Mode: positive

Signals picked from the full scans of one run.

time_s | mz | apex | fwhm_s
174 | 235.148 | 3.5e1 | 3
175 | 231.179 | 4.8e1 | 3
175 | 179.130 | 1.5e1 | 3
176 | 314.187 | 3.3e1 | 3
176 | 328.200 | 2.1e1 | 4
176 | 243.140 | 6.4e1 | 2
176 | 335.119 | 3.5e1 | 4
177 | 135.108 | 3.2e1 | 4
178 | 235.064 | 2.4e1 | 3
179 | 114.974 | 1.4e1 | 7
181 | 141.964 | 5.0e1 | 10
183 | 501.131 | 5.2e1 | 3
185 | 182.973 | 1.9e1 | 6
185 | 253.122 | 5.1e1 | 2
186 | 434.168 | 1.7e1 | 3
186 | 111.987 | 1.8e1 | 6
187 | 158.009 | 2.3e1 | 11
187 | 265.161 | 3.4e1 | 3
187 | 112.016 | 1.8e1 | 9
189 | 116.072 | 1.4e1 | 8
191 | 190.085 | 2.6e1 | 4
191 | 223.118 | 2.3e1 | 3
192 | 146.064 | 4.1e1 | 3
192 | 159.092 | 2.2e1 | 3
192 | 130.065 | 2.0e1 | 4
193 | 207.073 | 3.0e1 | 3
193 | 406.143 | 5.0e1 | 3
193 | 443.035 | 3.3e1 | 2
193 | 165.061 | 2.0e1 | 3
193 | 442.020 | 1.5e1 | 2
194 | 113.063 | 2.2e1 | 3
194 | 599.172 | 2.9e1 | 2
195 | 141.961 | 4.4e1 | 11
195 | 186.962 | 3.6e1 | 20
195 | 392.189 | 1.5e1 | 3
198 | 186.960 | 3.7e1 | 3
198 | 374.235 | 3.1e1 | 3
199 | 436.162 | 2.0e1 | 3
199 | 113.967 | 6.6e1 | 112
199 | 419.125 | 3.4e1 | 3
199 | 277.118 | 2.8e1 | 3
199 | 169.054 | 2.2e1 | 2
200 | 261.151 | 5.9e1 | 2
200 | 141.963 | 4.7e1 | 39
200 | 727.204 | 2.0e1 | 2
200 | 558.314 | 1.6e1 | 3
201 | 757.233 | 5.5e1 | 3
201 | 227.174 | 1.7e1 | 3
202 | 730.170 | 3.5e1 | 4
203 | 524.739 | 1.7e1 | 3
204 | 552.257 | 2.1e1 | 3
205 | 417.247 | 1.9e1 | 4
205 | 169.981 | 1.4e1 | 5
206 | 130.970 | 5.8e1 | 28
207 | 158.008 | 2.6e1 | 9
208 | 303.148 | 2.1e1 | 4
208 | 111.986 | 2.0e1 | 8
208 | 110.022 | 1.4e1 | 3
210 | 583.174 | 3.9e1 | 2
210 | 611.162 | 6.7e1 | 4
210 | 344.191 | 1.5e1 | 3
212 | 186.960 | 4.1e1 | 8
213 | 347.138 | 6.6e1 | 3
213 | 117.097 | 4.2e1 | 3
213 | 594.805 | 2.9e1 | 3
213 | 233.986 | 2.4e1 | 4
214 | 457.116 | 3.0e1 | 3
215 | 158.007 | 2.3e1 | 7
216 | 675.092 | 1.7e1 | 3
216 | 607.609 | 6.6e1 | 3
216 | 1214.220 | 5.9e1 | 2
216 | 338.551 | 3.6e1 | 3
216 | 614.144 | 3.1e1 | 4
218 | 130.163 | 3.0e1 | 4
218 | 437.178 | 2.5e1 | 8
218 | 457.114 | 1.6e1 | 3
219 | 369.125 | 2.6e1 | 3
220 | 449.112 | 3.8e1 | 3
220 | 295.174 | 3.2e1 | 3
220 | 368.126 | 2.0e1 | 4
221 | 209.157 | 2.9e1 | 4
221 | 147.051 | 2.3e1 | 5
221 | 457.124 | 1.5e1 | 4
221 | 147.048 | 2.8e1 | 4
222 | 263.145 | 3.5e1 | 3
223 | 114.973 | 1.5e1 | 10
223 | 743.202 | 3.5e1 | 3
224 | 156.971 | 1.4e1 | 2
225 | 727.205 | 3.6e1 | 4
225 | 667.857 | 2.5e1 | 4
225 | 111.983 | 1.7e1 | 11
226 | 452.179 | 2.3e1 | 2
226 | 115.969 | 1.7e1 | 4
227 | 407.178 | 2.9e1 | 8
227 | 145.936 | 1.7e1 | 5
227 | 744.207 | 1.6e1 | 3
228 | 1214.220 | 6.3e1 | 5
228 | 338.554 | 4.2e1 | 5
228 | 318.042 | 2.2e1 | 3
228 | 683.085 | 1.6e1 | 5
228 | 1183.307 | 1.6e1 | 5
228 | 680.070 | 5.5e1 | 5
228 | 597.161 | 4.7e1 | 6
228 | 607.614 | 4.3e1 | 6
228 | 583.400 | 2.8e1 | 3
228 | 675.087 | 1.8e1 | 6
229 | 579.148 | 6.2e1 | 5
229 | 177.056 | 2.3e1 | 5
230 | 141.096 | 1.5e1 | 2
231 | 906.212 | 1.5e1 | 3
231 | 350.175 | 1.4e1 | 4
231 | 1216.226 | 4.3e1 | 5
231 | 1741.451 | 3.7e1 | 2
231 | 318.038 | 2.5e1 | 4
231 | 584.000 | 2.3e1 | 3
231 | 609.608 | 2.1e1 | 4
232 | 597.155 | 4.2e1 | 4
232 | 1743.467 | 1.6e1 | 5
232 | 1199.227 | 4.3e1 | 2
232 | 422.164 | 4.2e1 | 3
232 | 1198.254 | 4.0e1 | 3
232 | 600.112 | 3.8e1 | 3
233 | 591.611 | 3.7e1 | 2
233 | 341.150 | 3.3e1 | 3
233 | 304.016 | 2.9e1 | 2
234 | 330.045 | 1.9e1 | 4
235 | 385.133 | 4.6e1 | 3
235 | 442.134 | 4.5e1 | 3
235 | 524.165 | 4.2e1 | 3
235 | 333.044 | 3.4e1 | 2
235 | 450.111 | 3.4e1 | 4
235 | 1277.273 | 2.8e1 | 3
235 | 663.074 | 1.9e1 | 3
236 | 627.162 | 3.3e1 | 3
236 | 754.070 | 1.8e1 | 3
237 | 177.060 | 2.1e1 | 3
237 | 641.292 | 1.7e1 | 4
238 | 727.214 | 6.0e1 | 4
238 | 640.276 | 5.9e1 | 4
238 | 112.962 | 1.4e1 | 5
239 | 291.180 | 5.4e1 | 3
239 | 175.152 | 4.6e1 | 2
239 | 552.311 | 3.9e1 | 2
239 | 141.965 | 3.7e1 | 10
239 | 341.138 | 2.1e1 | 3
239 | 130.971 | 5.7e1 | 37
239 | 186.964 | 3.9e1 | 9
239 | 158.007 | 2.5e1 | 12
240 | 635.300 | 1.9e1 | 3
240 | 110.022 | 1.5e1 | 12
241 | 263.147 | 2.1e1 | 3
241 | 154.999 | 1.5e1 | 6
242 | 209.161 | 3.9e1 | 4
242 | 561.035 | 3.6e1 | 3
242 | 127.078 | 2.5e1 | 3
242 | 661.311 | 2.5e1 | 3
243 | 592.114 | 4.6e1 | 3
244 | 452.233 | 3.9e1 | 3
244 | 664.080 | 3.9e1 | 3
244 | 330.556 | 3.4e1 | 3
244 | 666.087 | 1.7e1 | 3
244 | 566.454 | 2.0e1 | 4
245 | 475.274 | 1.6e1 | 3
245 | 612.180 | 3.3e1 | 5
246 | 431.257 | 2.6e1 | 2
246 | 640.279 | 1.5e1 | 6
247 | 322.180 | 5.0e1 | 3
247 | 141.962 | 3.9e1 | 5
247 | 169.054 | 3.0e1 | 2
247 | 447.091 | 1.9e1 | 3
249 | 159.104 | 3.2e1 | 6
249 | 330.556 | 3.8e1 | 4
249 | 665.098 | 3.5e1 | 4
249 | 310.047 | 3.2e1 | 4
249 | 900.155 | 2.2e1 | 3
249 | 584.116 | 2.0e1 | 3
250 | 591.619 | 5.4e1 | 4
250 | 1747.392 | 4.9e1 | 3
250 | 566.666 | 4.4e1 | 4
250 | 445.122 | 3.0e1 | 4
250 | 659.099 | 2.7e1 | 2
250 | 1153.275 | 1.7e1 | 4
250 | 331.553 | 1.6e1 | 6
250 | 587.144 | 5.7e1 | 6
251 | 181.055 | 6.2e1 | 4
252 | 111.988 | 1.5e1 | 4
252 | 186.964 | 3.4e1 | 6
254 | 757.229 | 5.5e1 | 4
254 | 111.022 | 3.7e1 | 67
254 | 610.280 | 3.5e1 | 6
255 | 610.266 | 4.4e1 | 3
255 | 332.114 | 4.5e1 | 3
256 | 168.070 | 3.1e1 | 2
257 | 690.111 | 1.4e1 | 3
257 | 594.174 | 4.6e1 | 4
257 | 1246.266 | 2.8e1 | 3
257 | 594.641 | 2.0e1 | 4
257 | 618.150 | 1.9e1 | 4
258 | 617.163 | 5.2e1 | 5
258 | 552.318 | 5.2e1 | 3
258 | 529.051 | 4.9e1 | 3
258 | 536.237 | 3.0e1 | 3
258 | 346.243 | 1.5e1 | 4
258 | 339.076 | 3.1e1 | 5
258 | 665.254 | 1.5e1 | 3
259 | 577.160 | 4.1e1 | 4
259 | 611.174 | 3.3e1 | 4
259 | 112.015 | 1.4e1 | 7
260 | 110.021 | 1.4e1 | 10
261 | 111.986 | 1.7e1 | 6
262 | 741.220 | 3.8e1 | 3
262 | 611.168 | 3.7e1 | 13
262 | 169.980 | 1.5e1 | 4
263 | 105.037 | 6.6e1 | 3
263 | 128.956 | 5.5e1 | 29
263 | 518.223 | 1.9e1 | 3
263 | 1021.241 | 1.6e1 | 4
263 | 811.132 | 5.2e1 | 2
263 | 542.207 | 2.7e1 | 2
263 | 147.047 | 2.6e1 | 2
264 | 756.198 | 4.3e1 | 3
264 | 799.169 | 1.8e1 | 3
265 | 1302.271 | 4.9e1 | 3
265 | 820.223 | 3.5e1 | 2
265 | 623.138 | 3.1e1 | 4
265 | 421.070 | 1.9e1 | 4
265 | 373.258 | 2.7e1 | 3
265 | 768.094 | 1.8e1 | 3
265 | 657.171 | 1.6e1 | 4
266 | 785.210 | 3.4e1 | 5
266 | 663.149 | 2.6e1 | 2
266 | 559.059 | 2.4e1 | 4
267 | 579.175 | 5.5e1 | 4
267 | 577.155 | 3.4e1 | 5
267 | 575.180 | 2.1e1 | 4
267 | 804.101 | 2.2e1 | 5
268 | 102.016 | 1.4e1 | 3
268 | 579.181 | 5.9e1 | 5
268 | 169.981 | 1.8e1 | 9
269 | 158.009 | 2.1e1 | 13
269 | 737.091 | 6.3e1 | 2
269 | 141.963 | 3.3e1 | 18
269 | 279.178 | 2.5e1 | 3
269 | 111.987 | 1.8e1 | 9
269 | 193.092 | 1.5e1 | 3
269 | 737.749 | 1.5e1 | 4
270 | 593.155 | 2.8e1 | 8
270 | 186.964 | 3.5e1 | 13
271 | 667.117 | 1.5e1 | 4
272 | 777.088 | 3.7e1 | 3
272 | 332.225 | 6.3e1 | 3
272 | 201.130 | 1.4e1 | 5
273 | 130.971 | 6.1e1 | 24
273 | 182.973 | 1.7e1 | 6
273 | 480.237 | 3.1e1 | 4
274 | 158.008 | 2.8e1 | 8
274 | 759.209 | 1.6e1 | 3
275 | 577.157 | 4.4e1 | 4
275 | 536.235 | 1.5e1 | 4
276 | 186.961 | 4.1e1 | 18
276 | 128.956 | 4.8e1 | 5
276 | 302.212 | 2.8e1 | 3
276 | 154.997 | 1.8e1 | 4
277 | 113.965 | 5.0e1 | 8
277 | 481.234 | 2.2e1 | 6
278 | 363.150 | 3.2e1 | 3
278 | 370.249 | 2.6e1 | 3
278 | 163.137 | 4.9e1 | 3
278 | 554.231 | 3.8e1 | 3
278 | 611.173 | 2.3e1 | 4
278 | 590.119 | 2.1e1 | 3
278 | 592.119 | 1.4e1 | 3
279 | 671.195 | 2.4e1 | 5
279 | 137.062 | 5.7e1 | 4
279 | 543.193 | 5.0e1 | 3
279 | 552.236 | 1.8e1 | 3
280 | 609.189 | 6.1e1 | 3
281 | 289.995 | 4.5e1 | 2
281 | 596.170 | 3.2e1 | 3
281 | 148.053 | 5.3e1 | 3
281 | 351.995 | 2.6e1 | 3
282 | 541.251 | 1.8e1 | 4
282 | 522.224 | 1.6e1 | 4
282 | 263.099 | 3.9e1 | 4
283 | 568.235 | 1.8e1 | 4
283 | 388.155 | 1.5e1 | 3
284 | 371.151 | 1.9e1 | 5
284 | 374.148 | 1.5e1 | 4
284 | 159.973 | 1.5e1 | 8
287 | 141.964 | 4.3e1 | 20
287 | 154.992 | 1.7e1 | 9
287 | 626.302 | 1.6e1 | 3
288 | 158.008 | 2.1e1 | 5
288 | 115.971 | 1.5e1 | 3
288 | 596.161 | 2.5e1 | 3
289 | 393.213 | 1.5e1 | 5
289 | 624.290 | 1.7e1 | 4
290 | 758.360 | 2.8e1 | 4
290 | 758.046 | 2.0e1 | 3
290 | 207.073 | 1.6e1 | 4
290 | 803.821 | 6.2e1 | 4
290 | 165.061 | 4.6e1 | 2
290 | 429.081 | 2.1e1 | 3
291 | 854.138 | 6.4e1 | 4
291 | 827.686 | 3.6e1 | 3
291 | 195.069 | 3.4e1 | 4
291 | 679.102 | 3.3e1 | 4
291 | 857.150 | 2.8e1 | 4
291 | 795.135 | 4.7e1 | 3
291 | 815.216 | 4.5e1 | 2
292 | 1565.358 | 3.3e1 | 3
292 | 1626.381 | 3.0e1 | 3
292 | 783.179 | 1.9e1 | 3
292 | 211.137 | 3.6e1 | 3
292 | 813.178 | 3.4e1 | 4
292 | 1512.432 | 2.1e1 | 2
293 | 770.219 | 6.2e1 | 5
293 | 771.873 | 5.7e1 | 3
293 | 649.095 | 3.4e1 | 3
293 | 809.170 | 3.1e1 | 3
293 | 870.148 | 1.8e1 | 4
293 | 1598.380 | 1.6e1 | 3
293 | 1594.359 | 5.9e1 | 4
293 | 413.068 | 4.9e1 | 4
293 | 785.201 | 3.9e1 | 4
293 | 414.071 | 2.9e1 | 4
295 | 708.108 | 4.0e1 | 3
295 | 563.047 | 2.0e1 | 4
295 | 626.293 | 1.5e1 | 4
295 | 625.186 | 4.1e1 | 4
295 | 403.144 | 1.6e1 | 4
296 | 301.078 | 4.9e1 | 2
296 | 175.155 | 3.5e1 | 3
296 | 463.138 | 2.9e1 | 3
296 | 115.965 | 1.7e1 | 5
296 | 111.985 | 1.9e1 | 8
297 | 225.085 | 1.9e1 | 3
298 | 355.127 | 5.9e1 | 6
298 | 111.990 | 2.4e1 | 6
298 | 331.157 | 3.6e1 | 4
298 | 325.109 | 2.4e1 | 4
298 | 552.211 | 1.6e1 | 5
299 | 182.193 | 6.0e1 | 3
299 | 182.971 | 1.6e1 | 5
299 | 115.969 | 1.5e1 | 7
300 | 624.289 | 4.3e1 | 6
301 | 546.123 | 2.5e1 | 4
301 | 511.243 | 1.8e1 | 4
301 | 172.001 | 1.4e1 | 6
302 | 189.100 | 3.7e1 | 3
302 | 493.138 | 2.9e1 | 8
302 | 570.322 | 2.7e1 | 3
303 | 141.964 | 4.2e1 | 18
303 | 110.020 | 2.0e1 | 27
303 | 331.092 | 4.8e1 | 3
304 | 341.144 | 3.0e1 | 4
304 | 182.980 | 1.6e1 | 3
305 | 128.955 | 5.0e1 | 27
305 | 145.938 | 1.5e1 | 11
306 | 141.965 | 3.3e1 | 5
306 | 112.019 | 2.3e1 | 12
306 | 111.990 | 2.0e1 | 5
307 | 177.060 | 1.6e1 | 5
308 | 569.190 | 4.7e1 | 4
308 | 115.971 | 1.6e1 | 7
308 | 787.220 | 6.6e1 | 3
308 | 191.149 | 3.6e1 | 4
308 | 875.274 | 1.5e1 | 3
309 | 186.961 | 4.7e1 | 31
309 | 133.106 | 2.8e1 | 3
309 | 596.170 | 1.6e1 | 4
309 | 594.278 | 4.6e1 | 7
309 | 158.006 | 2.3e1 | 10
310 | 655.197 | 2.5e1 | 4
310 | 154.990 | 1.9e1 | 4
311 | 141.963 | 3.8e1 | 5
311 | 128.954 | 5.0e1 | 14
311 | 640.213 | 2.9e1 | 3
311 | 112.016 | 1.9e1 | 3
312 | 607.182 | 2.3e1 | 3
312 | 169.977 | 1.8e1 | 3
312 | 503.198 | 6.3e1 | 3
312 | 325.128 | 1.5e1 | 5
313 | 209.157 | 1.6e1 | 5
314 | 796.312 | 4.2e1 | 2
314 | 761.272 | 3.8e1 | 3
314 | 123.046 | 2.0e1 | 3
314 | 550.247 | 1.8e1 | 6
314 | 354.092 | 1.7e1 | 3
315 | 401.163 | 6.2e1 | 5
315 | 778.282 | 3.0e1 | 5
315 | 105.036 | 2.9e1 | 3
315 | 155.003 | 1.5e1 | 4
316 | 858.175 | 3.0e1 | 3
316 | 877.171 | 2.7e1 | 3
317 | 1351.343 | 4.3e1 | 2
317 | 876.175 | 2.0e1 | 5
317 | 525.139 | 4.1e1 | 5
318 | 158.010 | 2.4e1 | 16
318 | 592.061 | 6.6e1 | 3
